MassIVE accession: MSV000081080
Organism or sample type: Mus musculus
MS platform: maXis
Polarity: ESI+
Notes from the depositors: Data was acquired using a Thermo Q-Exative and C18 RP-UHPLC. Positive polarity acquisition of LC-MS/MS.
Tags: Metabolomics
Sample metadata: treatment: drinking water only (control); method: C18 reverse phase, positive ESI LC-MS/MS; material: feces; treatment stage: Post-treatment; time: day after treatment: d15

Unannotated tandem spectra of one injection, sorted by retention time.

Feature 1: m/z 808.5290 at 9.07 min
strong (>30%): 808.5266
weak (<5%): 802.4625 781.4863 780.0448 779.5247 739.4883 738.5066 728.4838 681.3893 664.0649 621.4184 607.3606 563.3689 562.3304 535.3439 505.3293 503.3095 491.2766 461.2809 448.2998 433.2330 405.2387 389.2453 375.1947 371.2399 347.1976 233.1737 215.1443 208.1111 186.1205 175.1313 157.1212 157.1014 117.0892 115.0746 97.0624

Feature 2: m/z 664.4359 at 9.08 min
strong (>30%): 664.4297
medium (5-30%): 662.4397 651.4275 563.3821 549.3418 539.2984 534.3264 526.3390 505.3310 504.3149 487.3147 482.2515 481.2540 469.2751 454.2841 452.2018 437.2278 424.2711 405.2374 404.2336 393.2104 390.2393 389.2447 347.1927 315.1784 210.0457 184.8913 175.1328 157.1170 144.0781 133.0848 117.0911 99.0791 87.0456

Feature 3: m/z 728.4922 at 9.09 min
strong (>30%): 728.4899
medium (5-30%): 389.2492 117.0898
weak (<5%): 726.4700 680.4731 680.4442 679.4493 621.4152 611.3495 603.4083 564.3785 563.3657 527.3098 506.3322 505.3309 503.3149 448.2928 447.2881 445.2689 393.2029 390.2536 387.2338 371.2395 331.2066 291.2107 233.1727 186.1256 177.1093 175.1317 173.1156 144.0764 133.0840 115.0740 99.0791 97.0624 87.0424

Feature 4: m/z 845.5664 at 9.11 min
strong (>30%): 845.5624
medium (5-30%): 797.5208 681.4345 679.4719 563.3726 505.3311 449.2737 447.2848 233.1733 175.1309 117.0905
weak (<5%): 843.5118 843.1173 841.9273 739.4846 737.4875 621.4186 565.3509 564.3707 507.3173 389.2477 371.2370 331.2048 235.1598 219.1623 191.1260 186.1234 177.1113 159.0887 157.1208 133.0854 118.1044 108.0858 100.8611 99.0804 87.0421

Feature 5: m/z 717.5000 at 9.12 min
strong (>30%): 679.4547 622.4176 621.4103 563.3694 505.3295 447.2886 389.2481 331.2061 175.1324 117.0901
medium (5-30%): 680.4630 677.4280 619.3960 564.3744 561.3599 545.3629 506.3338 503.3125 491.2867 487.3231 448.2963 445.2747 429.2721 390.2493 313.1946 255.1538 233.1738 215.1624 215.1419 197.1096 186.1247 166.0925 157.1233 133.0850 115.0748 108.0859

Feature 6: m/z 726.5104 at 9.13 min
strong (>30%): 621.4122 564.3678 563.3727 505.3298 448.2908 447.2864 389.2458 175.1332 133.0857 117.0902
medium (5-30%): 711.4438 697.4179 679.4579 619.3915 551.3293 506.3354 503.3129 483.7988 461.2783 445.2749 432.2649 426.2473 393.2046 372.2377 313.1967 233.1746 197.1141 177.1106 166.0888 157.1221 151.0879 144.0751 118.0920 115.0751 97.0627 89.0606

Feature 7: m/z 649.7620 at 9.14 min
strong (>30%): 649.7543
medium (5-30%): 648.0563 647.0734 625.3687 621.4150 567.3506 563.3718 549.3568 505.3254 503.3094 499.3105 482.2958 475.2896 469.2830 447.2856 446.2823 439.2662 437.2354 431.2764 429.2755 411.7515 394.2100 393.2015 389.2466 382.2224 342.2168 255.1523 177.1133 175.1311 144.0779 124.0784 117.0901 115.0742 97.0623 89.0583

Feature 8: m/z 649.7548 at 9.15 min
strong (>30%): 649.7525
medium (5-30%): 648.0383 626.3776 621.4021 619.3697 565.3255 563.3697 561.3518 549.3179 545.3606 505.3299 495.2756 490.8065 469.7792 447.2888 445.2657 419.2179 411.2421 393.2058 390.2465 389.2459 382.2188 372.2366 363.1990 353.1956 345.2118 233.1767 188.1015 175.1314 144.0731 131.0671 117.0893 115.0742 108.0853 103.0359 89.0608

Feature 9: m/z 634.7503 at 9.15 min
strong (>30%): 634.7408
medium (5-30%): 625.3616 567.3315 563.3617 534.3399 525.3438 509.2792 506.3194 505.3267 476.2825 465.2601 455.7627 454.7646 447.2933 425.2500 419.2535 407.2272 405.2002 393.2049 390.2497 389.2439 371.2322 363.1547 331.2047 323.1878 317.1879 313.1945 305.1529 177.1129 163.0948 133.0869 117.0886 115.0746 103.0355 99.0796 89.0599

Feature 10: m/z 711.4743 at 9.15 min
strong (>30%): 681.4298 654.0806 609.3680 568.3459 549.3381 521.3204 505.3294 482.2849 454.2832 447.2848 440.2643 421.2354 417.2561 415.2419 404.2373 401.2473 396.2408 393.2045 353.2066 344.2127 333.1763 267.1683 261.1243 233.1714 197.1136 188.0985 177.1093 175.1297 157.1180 144.0737 133.0838 117.0895 115.0745 99.0792

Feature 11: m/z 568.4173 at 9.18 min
strong (>30%): 568.4171 476.3561 249.1607 237.1632 225.1580 211.1438 209.1293 199.1443 197.1298 195.1133 185.1286 183.1138 175.1446 173.1304 171.1131 169.0974 159.1156 157.0966 156.0879 147.1150 145.0987 143.0831 133.0995 119.0827 107.0838 105.0676
medium (5-30%): 566.0164 265.1911 263.1723 223.1444 217.1565 213.1624 194.1053 181.0982 135.0779 130.0703

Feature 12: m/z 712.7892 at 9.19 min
strong (>30%): 712.7847
medium (5-30%): 698.4383 683.4024 669.4236 621.4016 609.3539 607.3936 565.3448 549.3541 505.3285 491.7898 463.2780 434.2904 432.2599 411.2333 396.2328 393.1992 389.2411 387.2314 363.1882 349.1756 313.1935 305.1494 233.1720 197.1088 177.1083 175.1319 166.0888 157.1198 144.0763 133.0839 117.0886 115.0728 108.0818 99.0799 89.0572

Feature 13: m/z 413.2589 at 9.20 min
strong (>30%): 413.2586 301.1344
medium (5-30%): 411.3060 411.1526 410.4637 399.2456 396.2245 368.1160 328.2196 327.0897 302.1369 296.7773 293.1820 277.0578 255.1502 235.0614 234.1662 226.0276 207.0297 189.0842 189.0145 177.0201 173.8563 173.0592 172.1320 170.9997 160.1219 154.1835 150.1314 150.0692 142.9496 135.0749 129.0487 119.0827 109.0978 97.0986

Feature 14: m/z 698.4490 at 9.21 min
strong (>30%): 698.4449
medium (5-30%): 667.4172 665.4213 641.3584 625.3586 565.3387 523.3004 520.3362 454.2789 449.2653 433.2662 425.2524 395.2215 375.2131 177.1084 175.1292 144.0727 133.0860 117.0889 115.0743
weak (<5%): 679.4492 609.3790 593.3756 549.3364 521.3192 519.3060 435.2407 396.2343 382.2003 369.2229 366.2153 365.2156 191.1221 173.1020 157.1226 143.0875

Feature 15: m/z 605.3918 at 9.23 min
strong (>30%): 605.3867
medium (5-30%): 580.3581 548.3316 519.3174 505.3290 490.3006 479.2791 461.7816 447.2820 433.2680 421.2259 389.2408 377.2096 373.2160 345.2002 331.2024 319.1666 313.1850 261.1243 257.1292 233.1679 197.1083 177.1078 175.1297 147.0932 133.0864 117.0895 115.0699 87.0414

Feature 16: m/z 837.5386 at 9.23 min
strong (>30%): 837.5379
medium (5-30%): 447.2795 175.1280 117.0886
weak (<5%): 835.5233 808.5190 790.8319 781.4691 758.0289 757.5054 679.4398 621.3994 603.4018 583.8836 563.3510 526.3315 506.3170 505.3174 496.8108 496.3205 467.8031 467.2977 448.2812 433.2590 409.2463 403.2346 390.2531 389.2467 233.1744 166.1210 157.1179 115.0742 108.0851 103.0903 103.0366 99.0778

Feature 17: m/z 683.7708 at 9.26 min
strong (>30%): 683.7667
medium (5-30%): 621.4017 447.2825 133.0850 117.0894 115.0738
weak (<5%): 679.4447 669.3857 665.4137 626.3962 625.3592 578.3509 534.3356 527.3161 520.3040 509.2841 505.3287 475.2985 462.7628 448.2860 433.2631 411.2314 407.2192 393.2029 381.2008 374.2241 361.2077 349.1780 346.1898 233.1733 177.1122 175.1306 166.0876 108.0825 99.0772 89.0592

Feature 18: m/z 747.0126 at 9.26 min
strong (>30%): 737.4813 621.4028 563.3610 505.3237 447.2844 389.2419 331.1991 175.1284 117.0891 99.0782
medium (5-30%): 738.4882 680.4536 679.4467 678.4339 622.4068 620.3977 545.3558 506.3247 449.2643 448.2935 429.2730 390.2468 371.2333 363.1910 360.2001 313.1934 291.2155 255.1503 234.1726 233.1720 215.1441 209.1254 186.1205 157.1186 133.0824 115.0722

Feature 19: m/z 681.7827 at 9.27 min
strong (>30%): 679.9514 679.4382 678.4238 665.4351 621.4074 611.3492 609.3626 607.3796 578.8658 564.3713 549.3318 520.3087 505.3289 495.2694 483.3022 481.2610 467.2984 447.2818 437.2261 404.2373 393.1993 390.2383 389.2452 239.1312 233.1699 178.1156 177.1086 166.0885 144.0719 133.0844 117.0887 115.0722 108.0823 100.0808 99.0810 87.0422

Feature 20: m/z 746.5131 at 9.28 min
strong (>30%): 679.4468 621.4056 563.3665 505.3269 447.2852 389.2442 233.1695 175.1305 117.0883
medium (5-30%): 739.4789 738.4948 737.4905 680.4487 677.4330 622.4109 564.3742 561.3500 545.3510 506.3282 503.3049 487.3183 449.2682 448.2889 396.2353 390.2445 371.2346 331.2020 313.1950 255.1529 186.1215 166.0877 157.1204 144.0800 133.0830 115.0726 99.0780

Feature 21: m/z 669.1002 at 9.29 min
strong (>30%): 669.0950
medium (5-30%): 611.3524 505.3222 433.2659 371.2303 117.0868 115.0708 99.0789
weak (<5%): 625.3605 621.4030 609.3688 563.3617 553.3007 547.3427 535.3350 527.3301 447.2834 440.2570 439.2536 437.2277 411.7499 402.7449 402.2470 393.2052 360.2084 353.1920 349.1788 313.1926 186.1224 177.1106 175.1307 133.0844

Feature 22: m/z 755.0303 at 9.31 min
strong (>30%): 737.4924 679.4524 621.4115 563.3699 505.3293 447.2874 389.2450 331.2076 233.1721 186.1214 175.1307 157.1202 117.0889
medium (5-30%): 738.5013 564.3763 506.3289 503.3124 487.3211 463.2780 449.2823 448.2884 445.2743 429.2750 390.2499 371.2335 332.2133 313.1949 291.2130 273.1624 255.1508 215.1601 215.1372 157.1011 133.0840 115.0743 108.0846

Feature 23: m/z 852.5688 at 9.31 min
strong (>30%): 852.5704
medium (5-30%): 117.0881
weak (<5%): 812.5439 811.5272 800.4919 800.1580 795.5262 753.4863 737.4954 732.8123 695.4465 679.4447 637.3986 621.4140 579.3705 564.3842 563.3700 535.3423 521.3222 505.3281 503.3111 477.3071 463.2875 448.2943 447.2832 445.2723 405.2414 347.1975 233.1707 186.1222 177.1098 175.1323 157.1203 151.0927 133.0836 99.0784

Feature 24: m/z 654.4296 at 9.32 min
strong (>30%): 654.4234
medium (5-30%): 622.4194 563.3687 505.3229 447.2863 418.2477 407.2146 396.2411 393.2043 391.2285 389.2455 371.2264 322.1773 313.1924 305.1535 255.1483 177.1114 175.1311 157.1229 117.0892 115.0740 108.0827 99.0791
weak (<5%): 625.3675 511.3219 506.3366 487.3170 483.2919 451.2419 439.7783 437.7753 421.2367 419.2549 389.7268 349.1770 208.1291

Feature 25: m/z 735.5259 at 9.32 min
strong (>30%): 733.1445 732.8052 732.4697 732.1340
medium (5-30%): 733.8020 733.4745 233.1720 175.1309 157.1219 137.1032 133.0852 117.0893 115.0734 108.0839 99.0788 87.0414
weak (<5%): 733.0604 732.9095 732.7303 732.3137 713.4128 712.4294 678.0978 495.2715 393.2070 309.2185 283.1733 251.1855 231.1534 197.1080 177.1087 166.0910 118.0920 79.0639

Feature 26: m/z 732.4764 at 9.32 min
strong (>30%): 732.4721
medium (5-30%): 609.3751 593.3802 534.3364 377.2130 233.1713 175.1313 166.0878 144.0739 133.0835 117.0887 115.0750 108.0833 89.0594 87.0426
weak (<5%): 728.9872 711.4396 709.4661 623.3912 595.3499 551.3399 528.3234 519.8283 477.2940 433.2698 432.2647 419.2491 405.2357 403.2466 396.2348 367.2114 255.1485 177.1117 157.1193 151.0842 79.0639

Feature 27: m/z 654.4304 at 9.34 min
strong (>30%): 654.4252
medium (5-30%): 621.3915 563.3696 505.3260 447.2882 389.2412 360.2081 349.1787 175.1303 157.1202 133.0874 115.0747 79.0644
weak (<5%): 640.4020 639.3893 625.3742 581.3470 564.3807 510.2997 506.3215 483.2895 454.2807 451.2400 433.2650 418.2461 402.2473 375.2388 331.2093 305.1586 186.1316 144.0798 117.0888

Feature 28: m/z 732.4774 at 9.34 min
strong (>30%): 732.4766
medium (5-30%): 548.3339 439.2727 393.2095 175.1316 166.0862 157.1225 144.0761 117.0905 115.0727 99.0787 87.0427
weak (<5%): 711.4286 681.4353 667.4166 597.3204 581.3469 565.3513 505.3260 505.2939 491.2925 432.2621 419.2560 403.2432 363.2012 353.2243 349.2555 333.1823 313.1927 234.1730 133.0852 108.0843 101.0929 97.0646

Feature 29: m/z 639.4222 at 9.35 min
strong (>30%): 639.4156
medium (5-30%): 637.1905 595.3651 581.3427 523.3051 521.3219 505.3336 465.2579 447.2917 421.2349 409.2649 389.2507 374.2229 333.1864 331.2031 177.1102 175.1318 157.1209 133.0858 117.0900 115.0740 108.0844
weak (<5%): 621.4124 610.3888 563.3718 492.3185 477.2963 455.2682 409.7727 381.2485 351.2172 349.1778 313.1966

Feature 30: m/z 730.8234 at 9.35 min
strong (>30%): 728.4992 727.4708 723.4887 711.4377 681.4341 653.4064 639.3868 621.4148 600.3627 579.3571 564.3766 535.3372 505.3303 477.2974 447.2782 433.2340 425.2662 405.2469 393.2048 389.2272 375.2290 367.7076 233.1729 188.1004 177.1112 175.1293 159.1379 157.1203 151.0819 133.0841 117.0897 115.0753 108.0841 99.0785 97.0623

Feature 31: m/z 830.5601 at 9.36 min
strong (>30%): 830.5591
weak (<5%): 767.5085 737.4927 710.4552 679.4582 651.4219 622.4213 621.4132 593.3829 591.3502 563.3729 545.3658 535.3379 505.3327 477.3012 448.2900 447.2928 419.2580 417.2377 409.2718 390.2574 389.2483 375.2304 331.2096 317.1917 291.2134 263.1795 233.1733 176.1350 175.1325 157.1160 133.0819 117.0902 115.0735 108.0829 99.0788

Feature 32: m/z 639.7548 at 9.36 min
strong (>30%): 639.7507
medium (5-30%): 621.4172 595.3607 581.3527 505.3293 447.2893 389.2469 349.1806 313.1960 305.1541 233.1740 117.0905 115.0736
weak (<5%): 609.3738 563.3707 537.3190 519.3214 506.3419 504.3272 491.3118 483.7940 465.2611 454.2806 448.2909 431.7619 425.2557 421.2349 409.2608 396.2336 371.2401 239.1522 197.1153 133.0835

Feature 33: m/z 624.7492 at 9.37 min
strong (>30%): 622.0251
medium (5-30%): 623.0259 540.0013 477.9857
weak (<5%): 558.0103 393.9696

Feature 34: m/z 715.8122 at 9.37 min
strong (>30%): 668.7540 639.3798 609.3748 595.3554 593.3772 582.3546 581.3460 562.3650 503.3137 491.3020 469.2769 462.2739 447.2822 439.2674 429.2778 421.2396 411.2413 407.2182 391.2265 389.2306 377.2137 353.2043 319.1693 233.1749 186.1208 177.1124 175.1317 166.0892 151.0822 147.1028 144.0769 133.0850 117.0904 115.0732 99.0791

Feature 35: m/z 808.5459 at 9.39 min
strong (>30%): 808.5460
weak (<5%): 781.5231 768.5167 738.4946 723.4824 680.4572 665.4388 622.4139 621.4123 607.3947 593.3635 590.3911 563.3655 549.3533 506.3379 505.3304 491.3120 447.2893 433.2697 390.2491 389.2502 376.2372 375.2330 331.2071 277.1963 233.1738 215.1421 206.1391 186.1240 177.1144 175.1325 157.1230 133.0838 117.0901 108.0848 99.0792

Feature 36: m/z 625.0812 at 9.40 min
strong (>30%): 625.0762 623.0272 622.0249
medium (5-30%): 623.3719 558.0132 541.0084 540.0023 505.3305 477.9826 475.9880 447.2866 117.0889
weak (<5%): 563.3749 519.3289 461.2832 432.2694 431.2661 415.9684 413.9789 393.9682 390.2570 389.2480 377.2098 363.1944 333.9531 331.9518 313.1970 305.1512 290.9208 247.9318 245.9341 157.1221 99.0790 87.0423

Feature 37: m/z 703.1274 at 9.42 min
strong (>30%): 703.1245
medium (5-30%): 175.1321 117.0910 115.0747
weak (<5%): 673.4342 667.4188 665.4362 655.3876 648.7465 621.4185 549.3528 498.3088 491.3065 463.2835 454.2863 447.2856 437.2388 433.2712 425.2510 411.2332 405.2396 389.2472 347.2059 313.2010 184.0713 177.1084 157.1223 144.0760 133.0863 108.0853 89.0574 87.0428

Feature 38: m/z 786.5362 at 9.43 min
strong (>30%): 786.5330
medium (5-30%): 505.3294 447.2883
weak (<5%): 766.4868 738.5031 737.4952 732.1384 680.4598 679.4530 622.4112 621.4111 603.4051 564.3770 563.3709 506.3349 503.3146 449.2918 448.2941 445.2715 390.2465 389.2480 371.2357 331.2064 313.1979 233.1754 215.1460 188.0974 186.1224 176.1332 175.1314 157.1223 117.0891 115.0741 108.0829 101.0949 99.0766

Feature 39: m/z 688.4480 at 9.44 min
strong (>30%): 688.4453
medium (5-30%): 117.0882
weak (<5%): 683.4100 679.4482 669.3950 665.4328 621.4048 609.3774 579.3607 565.3556 549.3510 505.3286 447.2809 439.2621 431.2632 418.2462 410.2494 393.2009 381.2291 233.1718 197.1130 177.1091 175.1306 166.0886 157.1207 137.1040 133.0863 115.0741 99.0786

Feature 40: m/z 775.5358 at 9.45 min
strong (>30%): 737.4892 679.4502 621.4121 563.3669 505.3282 447.2857 389.2451 331.2044 313.1929 233.1713 175.1301 157.1189 117.0888 115.0737
medium (5-30%): 738.4890 735.4803 697.4202 680.4512 619.3975 603.4075 564.3711 506.3301 503.3131 487.3174 448.2888 445.2696 390.2460 388.2254 387.2307 371.2342 255.1518 186.1222 177.1139 133.0832 108.0835 99.0792
